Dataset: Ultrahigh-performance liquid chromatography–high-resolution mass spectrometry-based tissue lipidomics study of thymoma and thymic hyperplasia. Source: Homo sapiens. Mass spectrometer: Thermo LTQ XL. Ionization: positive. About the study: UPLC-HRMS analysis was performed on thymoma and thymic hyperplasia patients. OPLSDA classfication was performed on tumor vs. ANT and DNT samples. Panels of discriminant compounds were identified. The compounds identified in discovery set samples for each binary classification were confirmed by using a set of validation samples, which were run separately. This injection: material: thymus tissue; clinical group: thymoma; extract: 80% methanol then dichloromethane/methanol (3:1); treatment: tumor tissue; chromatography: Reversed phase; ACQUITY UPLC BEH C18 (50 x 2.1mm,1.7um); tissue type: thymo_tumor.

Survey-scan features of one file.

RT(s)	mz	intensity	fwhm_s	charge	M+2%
595	102.127	2.3e5	4	-	-
598	609.603	1.2e5	20	1	-
600	102.127	2.3e5	10	1	-
603	718.574	5.8e5	15	1	5
603	776.559	1.9e5	11	1	6
605	836.616	6.5e5	13	1	-
606	121.122	1.2e5	10	-	-
608	794.606	2.1e5	14	1	-
609	744.588	5.3e5	16	1	5
609	752.559	3.7e5	15	1	7
610	684.203	3.3e6	17	1	52
610	838.631	7.2e5	25	-	-
610	748.585	4.1e5	15	1	7
611	746.560	1.1e5	14	1	-
612	812.617	1.4e7	17	1	14
612	744.555	1.5e6	18	-	-
612	121.122	1.3e5	8	-	-
613	839.634	3.1e5	25	1	-
615	790.560	1.9e6	31	1	10
615	745.558	6.6e5	16	-	-
619	774.601	1.0e6	21	1	6
623	118.086	1.1e5	37	-	-
624	102.127	2.1e5	11	-	-
624	132.101	1.2e5	120	-	-
626	102.127	1.9e5	6	-	-
628	720.591	3.8e6	18	1	9
628	121.122	1.4e5	13	-	-
630	746.606	8.8e6	20	1	12
633	749.613	1.1e5	18	-	-
634	102.127	2.0e5	8	-	-
636	634.539	2.0e5	14	1	5
637	822.637	5.3e5	19	1	8
638	796.621	3.4e6	18	1	12
638	662.571	1.5e5	16	1	6
639	102.127	2.3e5	6	-	-
642	660.555	1.2e5	16	-	-
643	772.621	9.4e5	21	1	8
644	596.596	2.6e5	14	1	4
644	784.584	1.2e5	14	1	3
646	688.586	1.3e5	14	1	7
649	794.569	2.5e5	14	1	-
651	102.127	2.7e5	10	-	-
652	118.086	1.1e5	17	-	-
653	121.122	1.2e5	19	-	-
654	848.652	2.6e5	15	1	10
655	770.570	1.2e6	17	1	8
658	752.559	1.2e6	17	1	8
658	102.127	2.6e5	12	-	-
660	702.543	3.4e5	17	1	5
661	838.632	2.0e6	19	1	14
670	121.122	1.1e5	9	-	-
671	102.127	3.1e5	4	-	-
671	728.558	1.5e5	18	1	5
671	118.086	1.1e5	18	-	-
675	638.571	4.5e5	17	1	-
675	102.127	3.2e5	7	-	-
677	610.540	4.6e5	17	1	4
681	102.127	3.2e5	21	1	-
686	636.556	4.6e5	17	1	-
687	664.587	3.7e5	16	1	5
687	118.086	1.0e5	14	1	-
690	121.122	1.1e5	19	-	-
691	785.654	4.3e5	20	1	6
695	121.122	1.2e5	5	-	-
700	762.602	4.7e6	19	1	11
700	102.127	2.2e5	4	-	-
700	121.122	1.3e5	6	-	-
700	566.549	1.2e5	13	1	4
705	759.639	1.3e6	19	1	8
706	102.127	2.2e5	13	-	-
706	864.645	1.5e5	17	1	10
709	814.631	1.5e6	40	1	9
709	796.584	5.5e5	16	1	7
709	121.122	1.4e5	29	-	-
709	788.617	1.2e7	26	1	13
709	811.668	5.0e6	23	1	-
712	813.674	7.0e5	21	-	-
714	791.623	1.8e5	22	-	-
716	102.127	2.0e5	12	-	-
722	785.654	1.1e6	20	1	7
722	102.127	2.5e5	11	-	-
726	102.127	2.5e5	5	-	-
733	102.127	3.1e5	9	-	-
735	102.127	3.1e5	4	-	-
737	121.122	1.1e5	15	-	-
737	118.086	1.1e5	18	-	-
739	840.646	1.3e5	26	1	8
742	132.101	1.1e5	14	-	-
744	118.086	1.1e5	14	-	-
748	102.127	3.5e5	27	-	-
753	118.086	1.1e5	4	-	-
759	121.122	1.1e5	5	-	-
761	772.584	2.0e5	18	1	7
764	746.569	1.5e6	20	1	10
767	592.576	1.2e5	20	1	-
767	132.101	1.0e5	18	-	-
768	102.127	3.1e5	10	-	-
769	637.634	1.5e5	23	1	5
770	121.122	1.2e5	13	-	-
774	504.512	1.4e5	23	-	-
775	581.596	1.3e5	18	1	4
779	102.127	3.5e5	4	-	-
779	824.651	1.3e5	18	1	-
784	102.127	3.5e5	7	-	-
786	121.122	1.2e5	3	-	-
786	132.101	1.1e5	26	-	-
787	118.086	1.1e5	5	-	-
790	102.127	3.8e5	10	-	-
790	799.668	1.9e5	17	1	8
790	121.122	1.1e5	10	-	-
801	102.127	3.5e5	4	-	-
803	121.122	1.1e5	3	-	-
806	758.222	2.0e6	19	1	61
806	102.127	3.5e5	6	-	-
806	786.252	2.0e5	16	1	36
808	102.127	3.4e5	4	-	-
811	102.127	3.6e5	11	1	-
820	102.127	3.6e5	3	-	-
824	102.127	3.5e5	9	-	-
824	121.122	1.3e5	18	-	-
827	748.621	5.0e5	18	1	6
827	799.668	4.2e5	17	1	6
827	850.668	3.0e5	16	1	8
834	662.571	6.8e5	13	1	6
834	690.602	4.3e5	13	1	6
835	774.636	2.2e5	18	1	7
835	824.652	2.2e5	13	1	6
836	640.586	2.9e5	12	1	-
837	612.555	3.7e5	11	1	-
839	876.684	9.4e5	11	1	11
841	624.627	1.7e5	10	1	5
842	102.127	3.9e5	6	-	-
845	429.404	1.2e5	40	1	-
846	730.573	2.0e5	8	1	5
846	118.086	1.2e5	7	-	-
847	121.122	1.9e5	10	-	-
848	102.127	3.9e5	23	-	-
848	578.585	1.1e5	7	1	4
849	436.341	1.1e5	84	1	-
851	666.602	3.3e5	17	1	4
852	638.571	4.8e5	19	1	4
857	813.685	1.8e7	9	1	15
857	816.646	4.6e5	12	1	-
859	842.661	2.1e5	8	1	10
860	790.632	2.1e5	7	1	6
862	787.670	4.7e6	9	1	12
863	647.458	4.1e5	7	1	6
863	839.698	2.4e5	7	1	10
864	646.613	9.8e5	8	1	6
864	691.670	2.9e5	7	1	6
865	121.122	2.6e5	14	-	-
866	654.565	1.0e5	7	1	-
867	664.586	3.2e5	7	1	5
867	620.596	1.8e5	7	1	5
867	692.617	1.4e5	7	1	7
867	682.596	1.4e5	6	1	6
868	240.268	3.3e5	10	1	-
869	504.512	1.3e6	13	1	4
869	609.628	6.0e5	18	1	4
869	521.539	3.1e5	9	1	3
871	530.528	4.4e5	14	1	-
871	635.644	2.7e5	15	1	4
871	266.284	1.3e5	10	1	-
873	800.615	1.6e5	7	1	6
873	902.697	1.0e5	7	1	13
874	810.682	1.4e6	7	1	12
874	708.613	5.0e5	7	1	6
874	680.581	3.3e5	7	1	3
877	102.127	3.8e5	11	-	-
877	121.122	2.9e5	10	-	-
878	815.699	4.6e5	6	1	6
878	784.666	4.3e5	6	1	6
881	532.544	4.4e5	12	1	3
881	268.299	1.2e5	11	1	-
883	832.241	3.7e6	6	1	69
883	860.270	2.9e5	6	1	48
884	102.127	4.1e5	11	-	-
886	121.122	3.2e5	9	-	-
887	801.685	1.5e6	8	1	9
887	878.700	1.3e6	7	1	11
889	102.127	3.5e5	3	-	-
889	828.683	1.1e5	7	1	10
890	852.683	3.3e5	7	1	-
890	132.101	1.4e5	57	-	-
891	614.571	3.8e5	7	1	3
891	642.602	2.9e5	8	1	4
892	121.122	3.2e5	12	-	-
893	640.586	3.0e5	6	1	-
893	668.617	1.5e5	6	1	5
893	854.697	1.1e5	7	1	10
896	632.633	3.6e5	6	1	5
897	102.127	4.3e5	5	-	-
897	798.680	1.3e5	5	1	7
898	606.617	2.6e5	6	1	4
898	177.033	1.3e5	78	-	-
899	102.127	4.1e5	4	-	-
899	118.086	1.3e5	54	-	-
900	121.122	3.1e5	6	-	-
901	102.127	4.2e5	9	-	-
902	841.714	1.5e5	6	1	11
902	772.272	1.2e5	12	1	31
903	648.628	2.3e6	6	1	9
903	693.686	6.4e5	6	1	7
905	815.700	4.8e6	7	1	14
906	622.612	3.0e5	6	1	3
907	710.628	5.1e5	7	1	7
907	682.597	4.1e5	6	1	23
907	736.644	2.6e5	6	1	6
907	708.612	2.1e5	6	1	-
908	506.528	1.9e5	6	1	2
908	102.127	3.9e5	6	-	-
909	637.660	5.0e5	10	1	4
909	102.127	4.3e5	4	-	-
909	549.570	2.3e5	9	1	3
910	532.544	1.1e6	10	1	4
910	268.299	2.6e5	10	1	-
912	906.260	2.3e6	6	1	79
912	934.289	2.0e5	5	1	61
912	132.101	1.5e5	40	-	-
912	100.697	1.3e5	6	-	-
912	100.808	1.2e5	6	3	-
914	812.697	6.7e5	6	1	7
914	102.127	4.5e5	7	-	-
916	121.122	3.6e5	26	-	-
916	118.086	1.5e5	15	-	-
918	121.122	3.4e5	6	-	-
920	102.127	4.5e5	9	-	-
922	177.033	1.3e5	6	-	-
925	642.602	2.7e5	8	1	5
925	670.633	1.6e5	7	1	4
927	121.122	3.6e5	4	-	-
930	634.648	2.2e5	6	1	4
931	121.122	3.8e5	10	-	-
931	846.292	2.6e5	8	1	53
932	102.127	4.6e5	8	-	-
932	738.659	3.1e5	6	1	6
933	710.628	2.5e5	7	1	30
933	764.675	1.9e5	6	1	6
933	736.644	1.7e5	7	1	-
935	102.127	4.4e5	5	-	-
935	1008.307	1.4e5	5	1	73
936	980.279	1.5e6	6	1	88
937	650.644	3.9e5	6	1	6
938	118.086	1.4e5	14	-	-
938	174.160	1.1e5	87	-	-
939	560.575	1.7e5	7	1	5
941	102.127	4.9e5	21	-	-
941	121.122	4.2e5	11	-	-
943	790.690	1.5e5	7	1	8
944	762.659	1.5e5	7	1	-
947	132.101	1.3e5	11	-	-
951	920.311	3.2e5	6	1	66
952	118.086	1.2e5	4	-	-
954	1054.297	8.9e5	6	1	99
954	121.122	4.2e5	10	-	-
956	738.659	1.9e5	7	1	24
956	766.690	1.8e5	7	1	6
957	102.127	4.9e5	7	-	-
958	764.676	3.9e5	11	1	-
958	792.706	3.5e5	10	1	7
959	121.122	4.2e5	8	-	-
961	102.127	5.1e5	4	1	-
961	816.707	4.4e5	7	1	-
961	844.737	3.4e5	6	1	8
961	790.691	3.3e5	10	1	-
961	818.721	2.7e5	10	1	7
961	118.086	1.4e5	16	-	-
964	102.127	5.0e5	8	1	-
964	842.722	2.7e5	9	1	-
964	870.752	1.9e5	7	1	8
966	868.739	3.7e5	8	1	-
967	880.719	9.9e5	6	1	16
967	908.749	5.2e5	5	1	15
968	894.755	8.0e5	8	1	29
969	922.785	4.0e5	9	1	12
969	944.769	2.4e5	6	1	-
969	994.328	1.1e5	8	1	71
970	1128.316	5.0e5	5	1	108
970	121.122	4.5e5	6	-	-
972	121.122	4.5e5	14	-	-
973	102.127	5.2e5	9	-	-
973	132.101	1.4e5	22	-	-
973	118.086	1.4e5	5	-	-
977	948.799	1.2e5	6	1	17
978	102.127	4.8e5	8	-	-
978	766.692	4.7e5	8	1	10
978	740.675	1.2e5	7	1	6
980	818.724	1.7e6	8	1	-
980	792.708	9.6e5	9	1	29
981	174.160	1.1e5	59	-	-
982	844.740	2.8e6	8	1	-
983	121.122	5.5e5	5	-	-
984	870.755	4.1e6	9	1	-
985	896.771	6.4e6	8	1	-
985	924.800	1.9e6	8	1	18
985	102.757	1.1e5	8	-	-
986	103.111	1.1e5	12	-	-
987	946.785	6.7e5	7	1	-
988	920.770	1.1e6	6	1	-
988	974.814	1.1e5	7	1	-
990	102.127	4.7e5	13	-	-
991	118.086	1.4e5	20	-	-
992	780.707	3.1e5	10	1	5
993	858.754	2.8e5	6	1	17
993	832.738	1.8e5	10	1	-
993	714.617	1.3e5	6	1	9
994	121.122	5.4e5	4	-	-
994	948.800	4.9e5	11	1	-
994	806.723	3.9e5	11	1	-
994	884.769	1.5e5	6	1	-
994	834.753	1.5e5	9	1	8
995	950.815	5.3e5	6	1	13
996	922.786	1.5e6	7	1	-
1000	794.723	1.1e6	8	1	6
1000	768.706	1.8e5	8	1	7
1000	846.756	9.3e6	7	1	23
1000	820.740	3.8e6	8	1	16
1001	121.122	6.7e5	7	-	-
1001	100.090	3.8e5	5	-	-
1002	898.786	1.8e7	7	1	-
1003	872.771	2.5e7	7	1	23
1003	926.815	2.1e6	9	1	15
1003	102.981	1.2e5	9	-	-
1004	100.202	1.2e5	9	-	-
1005	922.784	1.0e6	6	1	-
1005	948.798	3.4e5	7	1	-
1006	102.127	3.8e5	8	-	-
1009	118.086	1.4e5	13	1	-
1009	950.816	6.7e5	7	1	-
1009	102.127	4.7e5	5	-	-
1009	132.101	1.4e5	39	1	-
1010	860.771	8.6e5	7	1	23
1010	886.785	5.6e5	7	1	-
1010	102.127	4.7e5	6	-	-
1010	782.722	1.8e5	9	1	9
1010	118.086	1.3e5	5	1	-
1011	924.800	1.7e6	11	1	-
1011	834.755	6.8e5	9	1	28
1011	952.829	4.4e5	7	1	-
1011	914.814	1.1e5	7	1	15
1012	121.122	6.2e5	4	-	-
1012	808.739	6.1e5	10	1	10
1015	100.090	2.2e5	3	-	-
1015	666.617	1.7e5	4	1	-
1017	100.202	5.5e5	4	-	-
1018	822.755	3.3e6	8	1	11
1018	100.314	4.1e5	9	-	-
1019	900.801	2.1e7	7	1	36
1019	848.771	1.1e7	8	1	19
1019	928.830	1.7e6	11	1	15
1019	100.202	7.9e5	7	-	-
1019	796.738	3.4e5	13	1	-
1020	874.787	3.6e7	7	1	22
1020	100.090	1.3e6	5	3	-
1020	879.737	1.1e5	10	-	-
1021	121.122	7.0e5	10	-	-
1021	926.815	9.7e5	13	-	-
1022	103.111	1.4e5	43	-	-
1024	102.127	4.8e5	16	-	-
1025	121.122	7.5e5	6	-	-
1025	927.818	5.7e5	12	-	-
1026	952.830	3.2e5	7	1	-
1027	862.786	9.1e5	8	1	21
1028	888.801	7.4e5	7	1	-
1028	836.770	6.7e5	9	1	11
1028	810.754	2.9e5	8	1	8
1028	916.830	1.7e5	6	1	15
1029	121.122	6.5e5	5	-	-
1029	102.127	5.3e5	5	1	-
1030	824.770	1.3e6	15	1	11
1030	853.804	2.0e5	5	1	3
1030	132.101	1.4e5	27	-	-
1031	102.127	5.3e5	5	1	-
1032	100.426	1.3e5	3	-	-
1033	121.122	6.2e5	4	-	-
1033	526.291	2.9e5	6	1	-
1035	930.846	1.6e6	10	1	12
1035	100.426	5.4e5	7	-	-
1035	100.538	3.2e5	8	-	-
1035	876.802	2.4e7	7	1	22
1035	902.817	1.5e7	7	1	-
1035	928.831	1.1e6	8	1	2
1035	121.122	7.7e5	5	-	-
1036	850.787	7.4e6	6	1	18
1036	877.777	1.6e5	5	1	-
1036	877.840	1.2e5	5	1	-
1038	100.314	8.7e5	9	-	-
1038	121.122	8.1e5	4	-	-
1039	750.541	1.8e5	6	1	8
1040	502.291	1.4e6	6	1	2
1040	121.122	8.1e5	3	-	-
1040	103.111	1.6e5	16	-	-
1041	102.127	4.8e5	5	-	-
1041	724.526	4.8e5	6	1	6
1044	890.816	4.4e5	7	1	21
1044	118.086	1.4e5	36	-	-
1044	132.101	1.4e5	7	-	-
1045	102.127	5.8e5	8	-	-
1045	864.801	3.8e5	7	1	11
1045	838.785	1.5e5	9	1	10
